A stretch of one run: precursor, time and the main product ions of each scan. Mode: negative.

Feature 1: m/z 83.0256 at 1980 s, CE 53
83.0256:100
75.8683:10
72.3382:8
63.4892:9
63.3433:9
53.3048:9

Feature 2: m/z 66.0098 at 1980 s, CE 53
66.0099:100
54.8940:1

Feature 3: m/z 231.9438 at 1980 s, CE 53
99.9270:17
95.0576:9
84.9394:6
61.9883:100

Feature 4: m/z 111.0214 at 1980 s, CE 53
111.0212:94
98.4368:85
82.7831:67
78.9594:100
76.5616:76
75.7148:75
71.5022:73
52.1690:61

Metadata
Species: Mus musculus
MS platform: Thermo Q Exactive Orbitrap
Sample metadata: treatment: vehicle (saline); time: 4 h after injection; material: duodenum intestinal content; chromatography: HILIC; Merck SeQuant ZIC-HILIC (150 x 2.1 mm, 5 µm); sample source: Intestinal content
Dataset: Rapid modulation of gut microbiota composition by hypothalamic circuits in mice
